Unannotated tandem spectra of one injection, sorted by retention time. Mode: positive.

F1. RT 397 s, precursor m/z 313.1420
59.064=48
91.056=1000
118.086=51
119.090=45
149.022=996
205.089=296
222.123=40
277.211=47
296.193=106
296.219=101

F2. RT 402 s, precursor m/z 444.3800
59.063=524
165.090=78
185.117=152
315.181=507
347.314=95
399.248=232
409.374=94
427.306=1000
427.378=275
444.379=731

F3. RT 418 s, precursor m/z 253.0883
59.063=413
116.968=592
134.978=46
195.036=1000
253.090=130

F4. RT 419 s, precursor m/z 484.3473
87.046=19
101.060=168
217.140=36
233.169=19
256.270=17
275.188=33
467.322=387
467.388=23
467.443=31
484.346=1000

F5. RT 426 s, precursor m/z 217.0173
83.051=43
98.976=33
111.044=55
115.963=38
133.974=37
155.070=126
157.974=34
173.080=124
175.986=120
217.017=1000

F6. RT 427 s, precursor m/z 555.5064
59.063=428
265.272=33
356.069=50
372.099=43
435.344=81
497.276=34
497.401=104
538.454=35
538.540=55
555.508=1000

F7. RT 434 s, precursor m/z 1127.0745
574.516=1000
575.520=978

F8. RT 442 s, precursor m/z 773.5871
184.073=185
492.344=42
579.542=48
601.521=91
725.505=155
762.598=1000
763.610=96
773.595=185

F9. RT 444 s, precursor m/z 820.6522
184.074=124
762.601=1000
820.654=159

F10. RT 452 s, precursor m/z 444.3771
59.063=552
165.091=73
185.117=88
250.178=92
315.180=517
399.249=195
409.305=69
427.307=1000
427.375=210
444.379=945

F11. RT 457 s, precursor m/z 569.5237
59.062=298
369.355=31
447.162=34
489.326=27
492.330=27
509.013=27
509.144=27
509.181=27
534.494=113
569.523=1000

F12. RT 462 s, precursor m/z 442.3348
59.051=122
117.091=164
175.133=172
233.172=101
291.212=55
327.291=48
407.254=66
425.310=1000
442.340=898

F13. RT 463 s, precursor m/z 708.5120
439.201=33
495.265=177
551.327=246
607.389=375
663.452=749
708.511=1000

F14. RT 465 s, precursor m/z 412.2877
59.051=114
87.045=128
117.090=88
218.021=102
232.983=88
293.004=121
310.979=237
367.270=92
395.264=626
412.288=1000

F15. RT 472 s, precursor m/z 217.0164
55.056=23
83.051=39
111.044=66
115.968=22
133.974=23
155.069=117
173.081=100
175.984=107
199.095=24
217.017=1000

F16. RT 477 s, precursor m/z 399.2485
59.063=60
173.099=42
199.071=194
217.019=69
256.962=44
296.294=81
299.162=254
338.964=335
381.316=225
399.249=1000

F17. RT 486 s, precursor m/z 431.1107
116.967=124
195.035=648
237.083=1000
310.979=44
431.112=82

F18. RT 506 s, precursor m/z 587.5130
59.063=827
87.043=122
195.034=351
398.379=128
527.137=129
527.197=129
531.354=177
552.501=1000
570.394=318
570.423=171

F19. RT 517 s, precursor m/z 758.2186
147.065=13
221.084=29
281.050=145
299.062=16
341.017=63
355.069=53
415.036=50
429.088=84
503.105=126
758.220=1000

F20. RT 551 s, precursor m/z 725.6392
59.062=137
195.035=10
628.496=25
665.458=8
690.471=12
707.681=6
708.504=9
708.571=14
708.631=8
725.638=1000

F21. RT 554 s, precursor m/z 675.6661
360.352=491
640.626=1000
658.636=35
675.664=116

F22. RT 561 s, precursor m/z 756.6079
100.113=13
337.241=194
355.249=43
397.294=23
416.305=13
696.585=369
714.591=12
756.602=1000

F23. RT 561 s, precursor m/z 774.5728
223.092=19
355.209=36
360.349=18
434.285=52
640.626=209
682.538=36
714.555=373
756.707=35
772.110=29
774.577=1000

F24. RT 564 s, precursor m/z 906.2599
221.084=31
281.050=29
295.102=12
341.017=38
355.069=107
415.036=10
429.088=160
503.106=14
889.232=13
906.255=1000

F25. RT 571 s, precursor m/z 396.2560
59.062=683
101.060=299
149.023=435
187.097=86
261.153=100
325.214=76
335.933=90
379.221=514
379.275=136
396.258=1000

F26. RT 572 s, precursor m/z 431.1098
116.968=145
134.978=36
195.035=582
237.082=1000
431.115=99

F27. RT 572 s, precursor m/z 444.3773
59.063=228
185.118=129
195.036=119
233.193=130
250.179=105
315.179=431
384.194=112
399.248=133
427.305=1000
444.384=576

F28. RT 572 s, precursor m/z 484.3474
101.059=257
117.091=47
217.146=106
233.170=44
271.282=47
323.217=39
422.182=148
467.309=434
467.479=62
484.343=1000

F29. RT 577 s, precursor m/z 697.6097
59.063=77
582.543=909
600.468=170
662.599=77
679.415=62
679.660=220
680.415=93
680.443=155
680.659=78
697.606=1000

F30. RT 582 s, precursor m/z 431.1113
116.968=140
134.978=43
195.035=686
237.083=1000
431.111=97

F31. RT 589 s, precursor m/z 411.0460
195.035=106
217.018=1000
411.047=165

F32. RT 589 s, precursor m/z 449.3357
59.062=706
195.038=114
238.998=45
255.173=109
259.091=38
283.161=49
406.973=47
431.219=40
432.329=109
449.334=1000

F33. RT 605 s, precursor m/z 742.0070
576.845=13
577.850=255
659.926=114
706.677=13
742.007=1000

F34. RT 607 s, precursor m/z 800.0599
59.062=86
217.018=243
218.022=73
411.044=293
412.047=239
543.441=50
605.084=48
606.076=152
742.008=111
800.061=1000

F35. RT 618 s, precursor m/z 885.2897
579.818=40
580.828=372
581.833=198
582.834=28
611.884=13
612.884=205
613.891=109
885.287=1000

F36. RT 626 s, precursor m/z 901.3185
595.846=20
596.856=306
597.860=186
598.861=12
611.878=13
612.883=170
613.889=113
901.314=1000

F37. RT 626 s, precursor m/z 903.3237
596.863=11
597.864=183
598.866=307
599.866=17
604.541=14
613.891=99
614.892=194
615.901=20
903.323=1000

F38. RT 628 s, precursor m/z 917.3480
610.904=52
611.878=314
612.882=1000
613.888=774
614.896=239
914.397=56
917.341=753

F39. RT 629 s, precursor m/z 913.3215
607.853=50
608.860=513
609.867=579
610.873=499
611.879=350
612.886=217
613.891=90
913.319=1000

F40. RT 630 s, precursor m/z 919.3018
612.888=140
613.889=755
614.893=1000
615.902=209
916.400=41

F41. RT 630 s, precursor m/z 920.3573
612.885=18
613.891=255
614.894=498
615.896=535
616.901=36
920.348=1000

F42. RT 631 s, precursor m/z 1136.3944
195.036=88
237.082=1000
238.086=58
918.350=63
919.294=53
919.341=49
920.280=99
920.351=105
942.269=45
1136.389=506

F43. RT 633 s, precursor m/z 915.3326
609.866=61
610.873=544
611.879=567
612.885=376
613.892=146
614.894=19
915.331=1000

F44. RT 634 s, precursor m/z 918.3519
611.894=31
612.886=225
613.890=933
614.898=226
918.348=1000

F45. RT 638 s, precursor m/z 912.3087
606.851=16
607.856=171
608.862=250
609.864=207
610.871=123
611.880=84
611.911=21
612.878=68
613.876=11
912.315=1000

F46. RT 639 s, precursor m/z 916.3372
610.872=33
611.878=368
612.883=325
613.890=122
916.339=1000

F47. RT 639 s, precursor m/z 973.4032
59.064=880
116.981=128
195.029=166
411.031=320
623.301=197
907.657=357
908.656=397
923.291=1000
923.322=600
938.694=726

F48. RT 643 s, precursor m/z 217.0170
98.978=18
111.044=45
115.963=50
116.950=19
133.974=35
155.068=90
157.977=25
173.081=86
175.984=144
217.018=1000

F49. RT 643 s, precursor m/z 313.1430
59.065=45
65.042=71
91.056=662
102.060=47
121.030=39
149.024=1000
205.086=281
222.122=44
239.067=73
296.191=101

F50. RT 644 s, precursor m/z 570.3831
59.062=19
101.059=88
159.098=22
217.147=35
299.257=17
313.262=26
333.210=18
535.474=73
553.454=17
570.383=1000

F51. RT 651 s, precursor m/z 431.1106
116.968=157
195.035=669
237.082=1000
431.111=100

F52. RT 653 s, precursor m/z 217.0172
83.050=67
98.977=45
111.044=125
115.963=103
133.973=95
155.070=222
157.974=86
173.081=177
175.985=248
217.018=1000

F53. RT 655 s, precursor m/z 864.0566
563.500=247
564.536=988
576.524=250
578.521=1000
579.530=625
592.552=126
607.603=513
607.629=384
607.667=128

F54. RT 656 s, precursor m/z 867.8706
253.253=55
578.676=49
579.531=835
580.534=1000
581.538=38
581.906=45
582.114=76
582.301=62
582.482=41
865.030=51

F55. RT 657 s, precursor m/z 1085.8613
195.035=120
237.083=1000
1085.862=188

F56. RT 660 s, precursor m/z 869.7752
579.533=120
580.537=559
581.541=1000
582.543=800

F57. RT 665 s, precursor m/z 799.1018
217.018=587
411.047=1000
587.063=35
605.074=302
799.105=186

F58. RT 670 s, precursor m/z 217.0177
83.050=27
98.975=39
111.043=48
115.964=63
133.974=53
155.069=103
157.975=37
173.080=105
175.985=159
217.018=1000

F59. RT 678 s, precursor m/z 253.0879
59.063=450
116.968=676
134.979=57
195.036=1000
253.089=134

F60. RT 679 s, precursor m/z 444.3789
59.063=460
121.067=96
185.119=119
233.190=89
250.178=103
315.179=645
384.213=108
427.309=1000
427.382=158
444.380=692

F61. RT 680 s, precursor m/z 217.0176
83.050=19
98.976=21
111.044=34
115.964=35
133.974=38
155.070=75
157.974=25
173.081=87
175.985=124
217.018=1000

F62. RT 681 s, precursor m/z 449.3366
59.062=803
195.032=252
197.038=81
232.980=47
232.990=72
255.110=116
388.935=81
389.183=79
414.291=162
449.337=1000

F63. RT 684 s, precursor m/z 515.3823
59.062=114
195.036=72
217.019=32
237.083=75
239.000=58
454.972=44
455.005=106
455.224=48
498.459=121
515.383=1000

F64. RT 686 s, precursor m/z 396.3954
59.063=1000
101.060=451
115.078=90
149.024=504
250.185=99
261.154=73
351.235=160
379.207=168
379.240=557
396.396=301

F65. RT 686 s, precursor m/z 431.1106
116.968=152
195.035=688
237.082=1000
431.112=87

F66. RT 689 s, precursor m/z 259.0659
98.962=25
98.975=49
116.948=19
157.974=160
158.012=77
198.950=18
199.000=47
217.016=55
218.020=110
259.064=1000

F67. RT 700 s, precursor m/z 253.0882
59.063=438
116.968=640
134.978=55
195.036=1000
253.089=121

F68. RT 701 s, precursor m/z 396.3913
59.063=1000
101.059=523
149.023=408
249.075=80
295.208=87
325.218=114
343.225=104
351.237=148
379.208=144
379.249=472

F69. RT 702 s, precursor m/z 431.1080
116.968=127
195.035=637
237.082=1000
431.110=120

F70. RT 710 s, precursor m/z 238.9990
59.051=104
77.039=62
105.033=420
116.968=732
117.971=264
163.075=822
196.038=254
197.041=609
222.150=127
238.999=1000

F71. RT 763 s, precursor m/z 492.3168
251.047=184
307.108=332
363.172=816
407.222=47
419.235=550
457.333=49
475.296=1000
492.323=287

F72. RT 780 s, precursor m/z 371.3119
59.063=463
116.968=416
195.035=1000
268.262=142
268.950=107
310.977=243
310.996=245
329.007=274
353.046=82
354.372=137

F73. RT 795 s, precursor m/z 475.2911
251.046=100
295.192=87
307.108=111
332.958=67
354.249=79
363.171=207
414.959=146
419.234=130
440.323=377
475.291=1000

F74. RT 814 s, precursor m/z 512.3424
87.045=20
101.060=123
195.036=16
217.142=22
275.189=17
327.198=16
451.979=43
495.312=21
495.386=24
512.342=1000

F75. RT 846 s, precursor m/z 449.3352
59.063=603
116.968=43
195.034=182
197.041=49
254.973=71
255.091=51
255.125=53
337.156=45
369.292=47
449.339=1000

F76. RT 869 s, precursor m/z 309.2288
59.051=523
59.063=661
116.967=813
195.036=1000
226.990=378
227.040=432
267.980=352
291.209=428
292.177=428
292.258=673

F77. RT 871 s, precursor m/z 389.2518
116.968=251
134.978=35
195.036=1000
371.054=184
389.251=58

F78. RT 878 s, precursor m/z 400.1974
121.065=121
252.128=111
271.154=797
279.931=165
325.201=116
336.184=194
339.954=314
382.319=211
383.279=1000
383.355=181

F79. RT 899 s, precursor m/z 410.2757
59.052=106
87.045=317
101.060=301
115.076=506
149.022=1000
167.034=97
203.127=122
332.958=245
393.227=711
393.296=158

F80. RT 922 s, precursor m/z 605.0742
217.018=1000
411.046=911
605.073=116

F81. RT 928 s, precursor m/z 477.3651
59.063=518
195.036=266
314.986=98
363.309=143
416.961=316
417.058=72
417.199=72
442.312=102
460.279=190
477.365=1000

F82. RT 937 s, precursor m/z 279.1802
98.976=1000
149.023=421
158.996=628
159.032=369
177.007=77
177.043=59
201.046=365
219.018=53
219.054=218
219.089=63

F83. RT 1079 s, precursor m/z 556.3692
87.044=54
101.060=19
115.076=13
116.967=18
195.035=209
203.128=25
261.168=19
539.336=24
539.368=10
556.369=1000

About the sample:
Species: Homo sapiens
Study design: Serum from breast cancer patients was profiled by untargeted metabolomics and lipidomics before and after 3 months of aromatase inhibitor therapy. Half of the patients stopped treatment within 6 months because of arthralgia; the other half stayed on therapy for at least 24 months without significant arthralgia. The aim is to find the effects of therapy and profile changes linked to symptoms.
Run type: standard
Method: positive mode
Material: lipid standards
Project: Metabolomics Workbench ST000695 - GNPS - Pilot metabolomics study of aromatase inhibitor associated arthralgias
